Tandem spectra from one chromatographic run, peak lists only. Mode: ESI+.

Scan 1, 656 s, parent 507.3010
strong (>30%): 489.3511 490.1471 275.0938 488.3113 381.1598 491.2114
medium (5-30%): 465.2046 299.1387 461.2653 481.0311 471.1227 199.0943 349.0570 259.1367

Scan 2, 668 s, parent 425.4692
strong (>30%): 365.1761
medium (5-30%): 366.1397 407.2715 281.1391

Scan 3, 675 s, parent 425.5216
strong (>30%): 365.1505 407.2429
medium (5-30%): 408.2252 366.1607 389.2322 281.1224 379.2663 301.1582 337.2146 397.1484 299.1800 369.1895
weak (<5%): 287.1434 327.1156

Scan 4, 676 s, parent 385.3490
strong (>30%): 366.3199 367.1137 324.2970 159.0540 337.3379 354.0226 368.2434 367.2922
medium (5-30%): 328.3553 340.2480 358.1266 376.0844 339.1788 371.0422

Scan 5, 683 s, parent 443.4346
strong (>30%): 425.2447 407.2212 205.1363 311.3015 153.0609 426.2804
medium (5-30%): 441.4130 221.1317 277.2051 135.0843 424.2658 312.3328 410.3151 408.2032

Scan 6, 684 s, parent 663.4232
strong (>30%): 607.2902 551.2670 608.3331
medium (5-30%): 645.2780 543.4365 552.2257 481.1840 495.2567 643.3157 646.3162 644.4317 336.1655 550.2754 647.2641

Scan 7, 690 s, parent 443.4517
strong (>30%): 425.2568 407.2407 426.2818 301.1233
medium (5-30%): 397.3326 261.1075 424.2755 427.2438 283.1385 423.3095 379.2974 355.1791 380.3269 311.2706

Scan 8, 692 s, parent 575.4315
strong (>30%): 558.3143 559.2451 393.1657 557.2766 556.2175 556.0150 567.2363
medium (5-30%): 502.3604 556.7919 528.0515 556.4292 549.7920 539.1017 552.6204

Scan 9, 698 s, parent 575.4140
strong (>30%): 558.3282 556.2733 557.2075 559.2983 393.1898
medium (5-30%): 533.1156 455.3007 544.1492 538.0958 529.2206 320.1453 555.4249 565.6716 499.1293

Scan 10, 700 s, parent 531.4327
strong (>30%): 513.2378 515.2350 502.3823 512.3116 349.1517
medium (5-30%): 471.2010 514.2716 311.2739 487.1430 511.3086 484.1680 514.0377 459.1365 485.3043

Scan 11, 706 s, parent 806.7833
strong (>30%): 645.2197 646.2526 384.1595
medium (5-30%): 545.1979 385.1658 546.2351 647.2717

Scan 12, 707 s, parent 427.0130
strong (>30%): 407.2802 408.2549 409.2150 301.1838
medium (5-30%): 381.2021 379.2443 385.1242 283.1133 199.9899 366.2100 282.0794 409.9847 391.3033 337.1982

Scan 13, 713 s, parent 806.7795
strong (>30%): 645.2669 646.2602 384.1744 786.3988
medium (5-30%): 788.3704 787.3547 546.2339 545.1747 591.2892 789.2972 385.1868 687.3899 647.2679 770.3402

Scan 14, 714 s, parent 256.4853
strong (>30%): 237.2199 173.0782 116.1547 200.1694 201.1157 187.1249 233.7719
medium (5-30%): 131.1503 214.1551 158.1217 144.0434 105.1448 229.1310 156.1779

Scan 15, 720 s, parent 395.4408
strong (>30%): 377.2863 311.2112 269.1710 293.1792 251.1423
medium (5-30%): 312.2178 378.2622 307.2290 271.2072 297.2048 325.1915 241.1799 337.2208 294.1750

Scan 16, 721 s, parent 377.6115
strong (>30%): 171.0946 159.1365 157.0914 253.1505 197.0997
medium (5-30%): 251.1210 293.1773 195.1223 254.2171 225.1580 294.1974 199.1895 183.1073 211.0666

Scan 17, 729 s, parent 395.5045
strong (>30%): 377.2870 228.2486 311.2086
medium (5-30%): 293.1591 269.2313 376.1556 307.2039 237.2558 376.3249 325.2629 312.3017 366.2136 378.3927 373.9934

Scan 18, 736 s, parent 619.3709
strong (>30%): 601.2040 602.1679
medium (5-30%): 603.2215 485.1574
weak (<5%): 289.1271

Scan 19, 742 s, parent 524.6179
strong (>30%): 359.1781 313.2821 360.1905 479.3091 359.6843 507.1914
medium (5-30%): 479.0833 327.1472 207.1000 508.3005 360.6909 361.1718 357.6625 329.3060

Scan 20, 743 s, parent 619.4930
strong (>30%): 601.2234 602.1957
medium (5-30%): 574.3542 485.1672 289.1091 600.2772 575.3926 337.1149 603.2742 493.2262 583.1517 437.1927 602.3970 509.2336

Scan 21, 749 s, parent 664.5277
strong (>30%): 662.3368 607.3080 551.2482 608.2905
medium (5-30%): 645.3254 334.1501 647.2809 552.2629 644.2550 495.2559 609.3199 646.2643 336.1567 629.3962

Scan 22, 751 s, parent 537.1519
strong (>30%): 259.0603
medium (5-30%): 519.3558 518.2994 520.2983 479.2049 517.4982 494.2387 477.1482 425.2562 260.0529 265.1679 518.8116 492.3210 490.3549

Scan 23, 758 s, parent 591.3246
strong (>30%): 411.3576 412.3633
medium (5-30%): 429.3264 554.3585
weak (<5%): 430.3115 553.3073

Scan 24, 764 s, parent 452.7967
strong (>30%): 312.3644
medium (5-30%): 313.3859 310.3596 435.2424 184.2018 172.2025 409.1084
weak (<5%): 311.3405 433.3072

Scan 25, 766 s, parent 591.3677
strong (>30%): 411.3324 589.3547 574.3488 553.3442 573.3590 572.3380
medium (5-30%): 554.3538 412.2978 479.3684 555.4083 571.4600 572.6356 569.4449 497.7094

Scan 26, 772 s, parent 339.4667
strong (>30%): 321.2834 303.2841
medium (5-30%): 322.2572 255.1371 227.1857 241.1706 304.3271 199.1924 269.2250 209.1685 177.1706 213.1775 237.1915
weak (<5%): 163.1349

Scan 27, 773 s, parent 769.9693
strong (>30%): 325.1406 311.1286 309.1285 310.1718 411.1308 327.1141 295.0477
medium (5-30%): 413.1907 395.2865 279.0933 275.0175 734.1078 228.9398 433.6753

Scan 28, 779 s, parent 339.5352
strong (>30%): 321.2855 303.2134 322.2939 296.1161
medium (5-30%): 191.2330 241.0912 163.1213 255.1308 213.2252 295.0228 280.0219 268.9921 225.2407 199.1496

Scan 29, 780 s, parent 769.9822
strong (>30%): 767.3971 750.3522 489.3273 752.4406 513.3212 751.3818 735.3849 515.3081 753.4935 597.4474 768.4743
medium (5-30%): 733.3449 727.7316 473.3502

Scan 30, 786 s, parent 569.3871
strong (>30%): 287.1354 569.3802 521.3054 551.2538 523.2565 291.0859 553.3049 550.2900 289.0475 321.1321
medium (5-30%): 552.3214 371.1177 365.3131 359.0709

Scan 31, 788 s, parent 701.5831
strong (>30%): 699.3547 683.3198
medium (5-30%): 665.3278 682.5084 663.3262 654.2910 639.2918 685.4402 684.3296 681.3375 664.3759 419.1776 613.2751 443.0747

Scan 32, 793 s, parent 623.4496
strong (>30%): 511.2171 512.1592
medium (5-30%): 493.2416 494.2266

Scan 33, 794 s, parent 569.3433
strong (>30%): 388.2379 388.7128 387.7256 389.2033
medium (5-30%): 551.3077 342.3439 371.1824 335.1740 287.0489 553.2953 289.1564 387.2441 550.2444 549.3320

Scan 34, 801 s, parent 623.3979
strong (>30%): 493.1982 511.1877 603.3692 604.3325 512.2466 605.2373
medium (5-30%): 621.4141 494.1587 606.2991 593.3544 576.4316 607.3392 575.4866 579.3052

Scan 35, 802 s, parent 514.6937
strong (>30%): 422.4942 423.4484
medium (5-30%): 240.2386 495.3625 241.2784 424.4778 496.3600 477.3456 496.9990
weak (<5%): 478.2562 507.5222

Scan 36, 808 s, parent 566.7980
strong (>30%): 387.2292 341.3041 387.7276 388.2144
medium (5-30%): 388.7072 342.2979 507.2178 509.2450 386.7078 389.1938
weak (<5%): 359.2690 415.2236 386.2520 360.1223

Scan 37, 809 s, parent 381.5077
strong (>30%): 363.2198 338.9591 335.0847 339.1193
medium (5-30%): 360.0123 341.1685 340.0622 365.1489 360.9848 151.0221 362.3478 357.8057 297.2406 242.1782

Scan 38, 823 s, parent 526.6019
strong (>30%): 270.2634
medium (5-30%): 300.2603 271.2739 282.2628 508.5006

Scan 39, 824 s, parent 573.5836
strong (>30%): 556.4384 554.2800 529.3174 540.3231 536.3240 411.3410 511.3233 535.2570 537.1808 538.4258 555.4123 231.1966 530.2115 527.4136

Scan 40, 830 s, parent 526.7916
strong (>30%): 270.2886
medium (5-30%): 271.2718 300.2639 508.4960 282.2574
weak (<5%): 327.1470 509.4112

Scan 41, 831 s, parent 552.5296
strong (>30%): 296.2978
medium (5-30%): 297.2781 300.2417 282.2852 534.4777 535.3618
weak (<5%): 301.1841

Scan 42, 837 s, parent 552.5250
strong (>30%): 296.3239 271.1016 477.3095 478.3256
medium (5-30%): 297.2850 272.0948 535.3369 534.5194 300.2481 535.0914 298.3143 521.2958 515.2739 479.3177

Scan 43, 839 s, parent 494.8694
strong (>30%): 475.3064 283.1486 477.3820 435.2846 479.3268 476.1739 439.1448 255.2178 493.2659 381.0616 213.1081
medium (5-30%): 298.3244 476.3875 151.0714

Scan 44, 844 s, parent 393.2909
strong (>30%): 281.1606 148.9750 150.0143 280.0853 279.0385 166.9951
medium (5-30%): 349.2083 223.1321 282.0762 195.0963 304.3344 261.2084 259.9839 377.0898

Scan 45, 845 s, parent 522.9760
strong (>30%): 298.3463
medium (5-30%): 299.3442 271.3275

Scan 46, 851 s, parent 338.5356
strong (>30%): 321.3027 303.2947
medium (5-30%): 322.2823 304.2591 135.1186 163.1545 247.2793 177.1974 205.2198 149.1223 268.1992 254.2776 282.2260 123.1443

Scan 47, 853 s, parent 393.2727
strong (>30%): 268.1373 281.1205 149.0599 269.2072 226.0817 377.2112 362.2948 323.1748
medium (5-30%): 149.9657 335.1537 282.1806 375.2391 167.0952 305.0781

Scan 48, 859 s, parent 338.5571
strong (>30%): 303.3341 321.2975
medium (5-30%): 268.2519 322.2747 219.1724 135.0865 240.1764 205.1313 177.1623 191.1333 279.0779 233.2263 163.0106 226.2206

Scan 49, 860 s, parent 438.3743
strong (>30%): 392.3427 296.3234 393.3372
medium (5-30%): 336.2825 322.2007 297.2735 364.2667 420.8936 186.0619 318.8971 295.2359 187.0912 394.2941 339.0468

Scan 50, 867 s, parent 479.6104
strong (>30%): 197.0946
medium (5-30%): 461.1805 463.0339 198.0762 366.2346 265.2062
weak (<5%): 407.1781 462.4371 240.1255 254.1123 460.3330

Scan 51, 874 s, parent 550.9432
strong (>30%): 298.3374
medium (5-30%): 299.3604 491.3860 535.3254 296.2462 505.3632 523.3296 549.3549 408.3109 533.3293
weak (<5%): 532.5067 532.1718

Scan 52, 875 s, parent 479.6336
strong (>30%): 197.0782 461.3351 463.2458 239.1157 436.3296 462.3055
medium (5-30%): 460.4323 433.3195 325.2397 435.3550 418.2640 339.1452 311.1408 240.3051

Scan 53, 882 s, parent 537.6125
strong (>30%): 255.1263
medium (5-30%): 256.1261 197.0728 213.1436

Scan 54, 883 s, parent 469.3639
strong (>30%): 270.2229 451.3135 283.1035 452.2675
medium (5-30%): 339.0858 312.3068 409.3467 285.2029 450.2481 422.1981 213.1058 467.3679 355.1425 424.3350

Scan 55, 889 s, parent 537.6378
strong (>30%): 255.1122
medium (5-30%): 497.3038 197.1147 256.0969 213.0797

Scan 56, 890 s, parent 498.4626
strong (>30%): 480.3578 250.2692 481.3162
medium (5-30%): 248.1674 231.1161 249.0818 452.3251 453.3396 251.2532 203.1478 462.3516 482.3548 139.0345 479.2301

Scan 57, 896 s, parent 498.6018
strong (>30%): 480.3500 250.2533 481.3457
medium (5-30%): 249.1032 248.1562 251.2187 231.1703 452.3053 203.1205 482.3542 344.2390 470.3487 462.3671 388.2737

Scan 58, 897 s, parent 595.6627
strong (>30%): 313.1653
medium (5-30%): 255.1448 271.1140 314.1822
weak (<5%): 213.1021

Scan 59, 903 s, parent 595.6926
strong (>30%): 313.1545
medium (5-30%): 255.1714 271.1058 314.1651
weak (<5%): 256.0797 213.1094

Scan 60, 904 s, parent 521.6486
strong (>30%): 461.3426 239.0929
medium (5-30%): 462.3362 270.3217 475.3590 463.2790 502.2284 240.0500 505.8662 295.1548 512.6849 454.5295 330.6825 352.2113

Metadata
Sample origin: Fungi
Acquired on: amaZon X
Preparation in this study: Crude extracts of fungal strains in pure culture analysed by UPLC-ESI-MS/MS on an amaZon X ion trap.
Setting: root endosphere isolate
Method: UPLC-ESI-MS/MS, amaZon X
Material: crude extract of pure fungal culture
Dataset: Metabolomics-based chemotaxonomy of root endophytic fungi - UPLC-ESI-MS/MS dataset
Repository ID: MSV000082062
